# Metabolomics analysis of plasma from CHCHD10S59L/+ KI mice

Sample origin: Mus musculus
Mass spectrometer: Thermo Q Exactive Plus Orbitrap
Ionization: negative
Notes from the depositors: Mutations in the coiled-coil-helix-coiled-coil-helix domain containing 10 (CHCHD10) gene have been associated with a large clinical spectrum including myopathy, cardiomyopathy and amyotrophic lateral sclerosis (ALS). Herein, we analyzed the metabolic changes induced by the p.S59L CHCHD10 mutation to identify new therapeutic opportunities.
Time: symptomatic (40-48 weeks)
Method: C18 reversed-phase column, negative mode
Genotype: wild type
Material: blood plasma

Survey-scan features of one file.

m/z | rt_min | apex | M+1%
507.329 | 13.79 | 2.1e5 | -
286.247 | 13.79 | 1.6e5 | -
666.400 | 13.79 | 4.6e5 | 37
335.260 | 13.79 | 3.1e5 | -
698.427 | 13.79 | 2.8e5 | -
531.287 | 13.79 | 1.8e5 | -
277.218 | 13.80 | 5.5e5 | -
620.357 | 13.81 | 2.7e5 | -
676.384 | 13.81 | 2.2e5 | -
558.315 | 13.81 | 1.8e5 | -
89.023 | 13.81 | 9.6e5 | -
764.292 | 13.81 | 3.5e5 | -
708.447 | 13.81 | 1.6e5 | -
556.318 | 13.82 | 5.4e5 | -
696.305 | 13.83 | 3.9e5 | -
506.325 | 13.83 | 6.6e5 | -
770.310 | 13.83 | 6.5e5 | -
312.255 | 13.83 | 5.8e5 | 20
638.278 | 13.83 | 4.5e5 | 39
653.296 | 13.83 | 1.9e5 | 37
838.297 | 13.84 | 2.9e5 | -
671.269 | 13.84 | 2.8e5 | -
749.285 | 13.84 | 1.7e5 | -
624.306 | 13.84 | 1.8e5 | 54
89.023 | 13.84 | 8.8e5 | -
771.313 | 13.84 | 2.1e5 | -
697.309 | 13.84 | 1.8e5 | -
832.280 | 13.84 | 1.7e5 | 36
652.293 | 13.85 | 4.5e5 | -
173.925 | 13.85 | 4.0e5 | -
718.392 | 13.86 | 2.4e5 | 29
421.297 | 13.86 | 2.4e5 | 36
171.102 | 13.86 | 2.2e5 | -
100.932 | 13.87 | 2.2e5 | -
565.384 | 13.88 | 5.3e5 | -
487.368 | 13.88 | 2.7e5 | 37
326.270 | 13.89 | 3.7e5 | 26
382.146 | 13.91 | 2.7e5 | 32
451.164 | 13.91 | 2.0e5 | -
157.086 | 13.91 | 1.9e5 | -
440.151 | 13.91 | 2.2e5 | 31
691.403 | 13.91 | 2.1e5 | -
477.308 | 13.91 | 2.1e5 | 29
457.180 | 13.91 | 1.7e5 | -
297.244 | 13.92 | 6.6e5 | 19
321.205 | 13.92 | 4.8e5 | 21
850.546 | 13.92 | 1.8e5 | -
389.193 | 13.92 | 2.1e5 | 41
383.176 | 13.93 | 2.3e5 | -
712.442 | 13.95 | 1.0e6 | 40
449.328 | 13.95 | 5.1e5 | 30
680.415 | 13.95 | 4.0e5 | 44
780.429 | 13.95 | 1.8e5 | 46
668.379 | 13.95 | 1.6e5 | -
429.286 | 13.95 | 1.9e5 | -
750.418 | 13.95 | 1.8e5 | 47
740.437 | 13.96 | 2.3e5 | 39
118.931 | 13.96 | 1.9e5 | -
101.923 | 13.96 | 1.7e5 | -
370.146 | 13.97 | 2.5e5 | -
114.989 | 13.97 | 2.4e5 | -
87.007 | 13.97 | 1.7e5 | -
159.978 | 13.97 | 1.7e5 | -
514.894 | 13.97 | 9.7e5 | 8
342.145 | 13.97 | 6.9e5 | -
133.922 | 13.97 | 4.8e5 | -
145.923 | 13.97 | 4.7e5 | -
192.928 | 13.97 | 4.0e5 | -
225.124 | 13.97 | 3.2e5 | -
142.928 | 13.97 | 3.1e5 | -
171.946 | 13.97 | 2.9e5 | -
101.023 | 13.97 | 2.9e5 | -
317.952 | 13.97 | 2.3e5 | -
327.127 | 13.97 | 2.1e5 | -
309.205 | 13.97 | 2.1e5 | -
339.148 | 13.97 | 1.9e5 | -
149.027 | 13.97 | 1.9e5 | -
134.921 | 13.97 | 1.8e5 | -
417.304 | 13.97 | 1.7e5 | -
159.946 | 13.97 | 1.7e5 | -
265.148 | 13.98 | 7.5e5 | -
100.932 | 13.98 | 7.2e5 | -
110.975 | 13.98 | 5.8e5 | -
375.276 | 13.98 | 4.4e5 | 19
301.218 | 13.98 | 3.9e5 | 22
396.891 | 13.98 | 3.5e5 | -
90.932 | 13.98 | 3.0e5 | -
372.902 | 13.98 | 2.7e5 | -
307.159 | 13.98 | 2.5e5 | -
365.247 | 13.98 | 2.2e5 | 26
115.039 | 13.98 | 1.9e5 | -
194.924 | 13.98 | 1.7e5 | -
114.933 | 13.98 | 1.1e6 | -
582.881 | 13.98 | 6.2e5 | -
309.175 | 13.98 | 6.0e5 | 18
376.217 | 13.98 | 3.6e5 | -
417.341 | 13.98 | 3.6e5 | 22
508.877 | 13.98 | 3.0e5 | -
313.165 | 13.98 | 2.3e5 | -
431.320 | 13.98 | 2.2e5 | -
724.874 | 13.98 | 1.7e5 | -
100.925 | 13.99 | 1.1e6 | -
535.386 | 13.99 | 7.8e5 | 37
391.289 | 13.99 | 7.8e5 | 29
226.966 | 13.99 | 6.0e5 | 12
304.914 | 13.99 | 5.3e5 | -
588.898 | 13.99 | 4.4e5 | 19
362.941 | 13.99 | 4.2e5 | 16
221.947 | 13.99 | 3.9e5 | -
279.127 | 13.99 | 3.8e5 | -
380.190 | 13.99 | 3.6e5 | 25
549.402 | 13.99 | 3.6e5 | 32
656.886 | 13.99 | 2.6e5 | -
512.416 | 13.99 | 2.3e5 | -
433.336 | 13.99 | 2.2e5 | -
323.190 | 13.99 | 2.1e5 | -
146.997 | 13.99 | 2.0e5 | -
351.148 | 13.99 | 2.0e5 | -
644.852 | 13.99 | 1.9e5 | -
441.253 | 13.99 | 1.7e5 | -
325.169 | 13.99 | 1.6e5 | -
520.911 | 13.99 | 7.1e5 | -
224.129 | 13.99 | 6.7e5 | 13
61.987 | 13.99 | 5.7e5 | -
102.956 | 13.99 | 4.8e5 | -
97.930 | 13.99 | 4.3e5 | -
650.869 | 13.99 | 4.0e5 | -
327.164 | 13.99 | 3.8e5 | -
294.954 | 13.99 | 3.1e5 | -
440.889 | 13.99 | 2.9e5 | -
328.904 | 13.99 | 2.7e5 | -
576.864 | 13.99 | 2.5e5 | -
718.857 | 13.99 | 2.4e5 | -
407.284 | 13.99 | 2.1e5 | -
104.953 | 13.99 | 1.9e5 | -
325.148 | 13.99 | 1.6e5 | -
401.310 | 14.00 | 2.5e5 | -
464.879 | 14.00 | 1.7e5 | -
489.363 | 14.00 | 2.8e5 | -
692.414 | 14.00 | 2.0e5 | -
190.928 | 14.01 | 2.0e5 | -
571.343 | 14.02 | 5.1e5 | 42
622.335 | 14.02 | 4.4e5 | 44
134.894 | 14.02 | 4.3e5 | -
732.408 | 14.02 | 8.9e5 | 32
485.397 | 14.02 | 8.3e5 | 26
690.400 | 14.02 | 5.5e5 | -
401.291 | 14.02 | 3.1e5 | 33
417.263 | 14.02 | 3.0e5 | 26
299.259 | 14.02 | 2.9e5 | -
718.248 | 14.03 | 6.4e5 | 44
443.302 | 14.03 | 2.0e5 | -
780.219 | 14.03 | 1.7e5 | 39
786.235 | 14.03 | 3.2e5 | -
800.396 | 14.03 | 2.6e5 | 55
338.271 | 14.04 | 1.7e5 | -
271.228 | 14.05 | 4.7e5 | 23
712.231 | 14.05 | 2.5e5 | -
517.283 | 14.07 | 4.3e5 | -
676.420 | 14.07 | 4.1e5 | 36
644.243 | 14.07 | 3.7e5 | -
766.453 | 14.07 | 1.9e5 | -
341.143 | 14.08 | 7.7e5 | 18
651.263 | 14.08 | 5.7e5 | 23
428.151 | 14.08 | 2.1e5 | 34
439.163 | 14.08 | 1.6e5 | -
370.146 | 14.08 | 2.8e5 | 29
241.217 | 14.08 | 2.8e5 | -
309.205 | 14.08 | 2.2e5 | -
285.207 | 14.09 | 5.1e5 | 19
592.363 | 14.09 | 5.3e5 | 37
313.239 | 14.10 | 4.0e5 | 21
299.223 | 14.12 | 2.6e5 | -
100.932 | 14.12 | 2.4e5 | -
795.449 | 14.12 | 2.1e5 | -
427.159 | 14.12 | 3.4e5 | 38
457.318 | 14.12 | 2.4e5 | -
457.192 | 14.12 | 2.4e5 | 22
716.416 | 14.12 | 2.0e5 | -
463.209 | 14.12 | 5.9e5 | 29
531.196 | 14.12 | 3.0e5 | 23
525.179 | 14.12 | 1.7e5 | 30
455.302 | 14.13 | 3.2e5 | -
353.249 | 14.13 | 2.9e5 | 23
527.355 | 14.13 | 2.7e5 | -
794.445 | 14.13 | 4.2e5 | -
833.532 | 14.13 | 2.1e5 | 64
367.265 | 14.14 | 1.9e5 | -
596.358 | 14.14 | 1.6e5 | -
439.209 | 14.15 | 4.5e5 | 35
571.290 | 14.15 | 4.1e5 | -
433.191 | 14.15 | 2.4e5 | 26
403.159 | 14.15 | 3.4e5 | 38
480.310 | 14.15 | 2.6e5 | 34
507.196 | 14.15 | 1.8e5 | 30
526.352 | 14.16 | 1.0e6 | -
704.416 | 14.16 | 4.3e5 | 55
299.260 | 14.16 | 7.0e5 | 20
401.291 | 14.16 | 4.8e5 | 21
419.317 | 14.17 | 6.5e5 | 25
690.436 | 14.17 | 6.2e5 | 36
613.154 | 14.18 | 3.0e5 | -
325.239 | 14.18 | 2.7e5 | -
409.191 | 14.18 | 9.0e5 | 23
477.179 | 14.18 | 5.8e5 | 25
466.167 | 14.18 | 2.6e5 | 38
331.123 | 14.18 | 2.2e5 | -
619.171 | 14.18 | 2.1e5 | 26
483.196 | 14.19 | 6.3e5 | 26
545.167 | 14.19 | 3.6e5 | 26
551.183 | 14.19 | 3.6e5 | 31
469.317 | 14.21 | 2.1e5 | 25
708.446 | 14.21 | 1.8e5 | -
681.141 | 14.21 | 1.7e5 | -
408.161 | 14.22 | 2.6e5 | 28
580.363 | 14.22 | 2.5e5 | 34
579.400 | 14.22 | 2.0e5 | 44
501.384 | 14.22 | 1.9e5 | -
100.932 | 14.23 | 2.5e5 | -
650.869 | 14.23 | 2.1e5 | -
354.302 | 14.24 | 3.7e5 | 23
469.401 | 14.24 | 2.0e5 | 37
114.989 | 14.24 | 1.6e5 | -
114.933 | 14.24 | 6.8e5 | -
440.889 | 14.24 | 2.4e5 | -
306.919 | 14.24 | 1.7e5 | -
372.902 | 14.25 | 2.2e5 | -
706.431 | 14.26 | 3.3e5 | 35
433.333 | 14.27 | 1.0e6 | 34
752.473 | 14.27 | 3.1e5 | 54
501.321 | 14.27 | 2.2e5 | -
491.323 | 14.28 | 7.4e5 | 24
327.255 | 14.29 | 1.9e5 | 29
796.499 | 14.29 | 1.6e5 | -
698.426 | 14.29 | 6.1e5 | 42
830.593 | 14.29 | 2.1e5 | -
704.376 | 14.29 | 1.9e5 | -
114.933 | 14.30 | 6.3e5 | -
509.397 | 14.31 | 4.1e5 | 43
637.392 | 14.31 | 3.6e5 | 27
594.378 | 14.31 | 1.8e5 | 36
100.932 | 14.32 | 2.1e5 | -
352.286 | 14.32 | 2.0e5 | 31
636.389 | 14.33 | 1.1e6 | -
854.568 | 14.33 | 6.7e5 | -
847.548 | 14.33 | 3.3e5 | -
401.310 | 14.33 | 2.2e5 | -
115.907 | 14.33 | 1.9e5 | -
499.413 | 14.33 | 4.7e5 | 33
449.151 | 14.33 | 1.9e5 | -
552.368 | 14.34 | 5.8e5 | -
585.359 | 14.34 | 2.7e5 | 42
341.306 | 14.35 | 2.0e5 | -
299.223 | 14.35 | 1.9e5 | -
329.249 | 14.35 | 5.3e5 | 25
429.301 | 14.35 | 3.9e5 | 30
449.376 | 14.35 | 3.0e5 | 41
834.296 | 14.35 | 2.4e5 | -
626.322 | 14.35 | 2.0e5 | -
553.371 | 14.35 | 1.7e5 | 28
699.325 | 14.35 | 1.6e5 | -
377.273 | 14.36 | 4.0e5 | -
773.329 | 14.36 | 3.0e5 | 35
720.447 | 14.36 | 2.6e5 | -
706.344 | 14.36 | 2.2e5 | -
722.462 | 14.37 | 2.5e5 | 57
421.297 | 14.37 | 2.0e5 | -
698.321 | 14.37 | 5.4e5 | -
571.371 | 14.37 | 5.2e5 | -
308.260 | 14.37 | 2.1e5 | 23
313.239 | 14.37 | 1.7e5 | -
623.377 | 14.37 | 1.7e5 | -
508.341 | 14.37 | 8.6e5 | -
850.547 | 14.37 | 6.6e5 | 52
558.334 | 14.37 | 6.5e5 | 31
640.293 | 14.37 | 4.8e5 | 38
722.296 | 14.37 | 1.6e5 | 53
173.925 | 14.38 | 4.3e5 | -
242.176 | 14.38 | 2.6e5 | -
224.129 | 14.39 | 4.2e5 | -
217.952 | 14.39 | 1.9e5 | -
705.342 | 14.39 | 6.8e5 | -
654.309 | 14.39 | 5.9e5 | 41
766.309 | 14.39 | 3.8e5 | -
395.278 | 14.39 | 3.7e5 | 25
392.292 | 14.39 | 1.9e5 | -
638.357 | 14.40 | 4.7e5 | -
509.345 | 14.41 | 2.2e5 | -
772.326 | 14.41 | 8.4e5 | -
256.156 | 14.41 | 4.7e5 | -
368.317 | 14.41 | 3.2e5 | -
560.330 | 14.41 | 2.1e5 | -
89.023 | 14.41 | 9.6e5 | -
622.373 | 14.41 | 4.8e5 | -
840.313 | 14.41 | 3.4e5 | 37
380.317 | 14.42 | 1.6e5 | -
396.218 | 14.43 | 2.7e5 | 34
115.907 | 14.43 | 2.0e5 | -
846.585 | 14.43 | 1.6e5 | 44
533.456 | 14.44 | 3.2e5 | 37
114.989 | 14.44 | 1.8e5 | -
405.159 | 14.44 | 1.7e5 | -
385.191 | 14.45 | 1.1e6 | 21
527.183 | 14.45 | 6.0e5 | -
521.166 | 14.45 | 5.1e5 | 30
589.154 | 14.45 | 3.8e5 | 23
595.171 | 14.45 | 3.3e5 | 32
601.444 | 14.45 | 2.6e5 | 38
353.164 | 14.45 | 2.5e5 | -
595.426 | 14.45 | 2.4e5 | 42
610.392 | 14.45 | 2.4e5 | 35
663.414 | 14.45 | 2.2e5 | -
799.389 | 14.45 | 1.8e5 | 43
459.196 | 14.45 | 9.9e5 | 25
453.179 | 14.45 | 7.5e5 | 20
657.141 | 14.45 | 2.3e5 | -
669.432 | 14.45 | 2.2e5 | 49
663.158 | 14.45 | 2.1e5 | -
369.214 | 14.45 | 1.6e5 | -
305.249 | 14.45 | 3.8e5 | 22
301.239 | 14.45 | 2.0e5 | -
403.164 | 14.46 | 3.7e5 | -
341.270 | 14.46 | 2.1e5 | 26
442.167 | 14.46 | 4.0e5 | -
400.156 | 14.46 | 2.4e5 | 27
437.201 | 14.46 | 2.3e5 | -
694.431 | 14.47 | 2.1e5 | -
399.255 | 14.47 | 7.5e5 | 25
535.411 | 14.47 | 2.0e5 | 28
447.333 | 14.48 | 6.3e5 | 27
384.162 | 14.48 | 3.8e5 | 21
329.249 | 14.49 | 3.1e5 | 28
100.932 | 14.49 | 2.2e5 | -
402.302 | 14.49 | 2.7e5 | -
281.143 | 14.50 | 2.5e5 | -
484.271 | 14.50 | 2.5e5 | 30
375.255 | 14.51 | 8.4e5 | 30
732.447 | 14.51 | 3.0e5 | 53
433.334 | 14.51 | 1.9e5 | -
100.925 | 14.51 | 4.2e5 | -
498.931 | 14.52 | 6.2e5 | -
678.436 | 14.53 | 5.1e5 | 40
242.176 | 14.54 | 4.8e5 | 15
340.286 | 14.54 | 1.7e5 | -
337.239 | 14.54 | 2.9e5 | 22
766.309 | 14.54 | 2.3e5 | 32
704.452 | 14.55 | 3.8e5 | 46
419.242 | 14.55 | 1.7e5 | 38
89.023 | 14.56 | 8.2e5 | -
305.249 | 14.56 | 3.1e5 | 23
114.933 | 14.57 | 6.6e5 | -
159.946 | 14.57 | 1.6e5 | -
445.275 | 14.57 | 4.4e5 | 37
145.923 | 14.57 | 2.5e5 | -
173.925 | 14.57 | 3.8e5 | -
499.365 | 14.58 | 3.0e5 | 35
711.466 | 14.58 | 1.7e5 | -
718.431 | 14.59 | 2.3e5 | 45
710.462 | 14.60 | 3.5e5 | -
453.271 | 14.60 | 2.4e5 | 27
708.447 | 14.60 | 1.8e5 | 35
740.473 | 14.61 | 3.6e5 | 50
410.177 | 14.61 | 3.3e5 | -
662.366 | 14.61 | 2.7e5 | -
186.113 | 14.61 | 2.4e5 | -
224.185 | 14.61 | 1.9e5 | -
724.442 | 14.61 | 6.1e5 | 43
479.194 | 14.62 | 6.2e5 | 26
327.255 | 14.62 | 3.1e5 | -
683.157 | 14.62 | 1.9e5 | -
585.487 | 14.62 | 1.8e5 | -
411.207 | 14.62 | 9.9e5 | -
485.212 | 14.62 | 8.5e5 | 25
553.199 | 14.62 | 5.2e5 | 26
547.182 | 14.62 | 4.2e5 | 28
615.170 | 14.62 | 3.4e5 | 28
184.915 | 14.62 | 2.8e5 | -
689.174 | 14.62 | 2.0e5 | -
715.445 | 14.62 | 1.9e5 | 43
362.171 | 14.62 | 1.7e5 | -
429.179 | 14.63 | 4.1e5 | 23
621.186 | 14.63 | 3.3e5 | 24
426.172 | 14.63 | 2.0e5 | -
114.989 | 14.63 | 1.8e5 | -
647.457 | 14.63 | 1.6e5 | 52
653.475 | 14.63 | 2.0e5 | -
468.183 | 14.64 | 3.6e5 | -
412.210 | 14.64 | 2.2e5 | -
355.265 | 14.64 | 2.2e5 | 25
295.175 | 14.64 | 4.5e5 | -
361.167 | 14.66 | 9.8e5 | -
760.440 | 14.66 | 3.6e5 | 39
848.530 | 14.67 | 3.5e5 | -
599.374 | 14.67 | 2.1e5 | 51
513.428 | 14.67 | 2.3e5 | 36
429.155 | 14.69 | 2.5e5 | -
849.534 | 14.69 | 1.6e5 | -
341.179 | 14.70 | 1.8e5 | -
331.265 | 14.72 | 2.6e5 | 32
100.925 | 14.74 | 4.5e5 | -
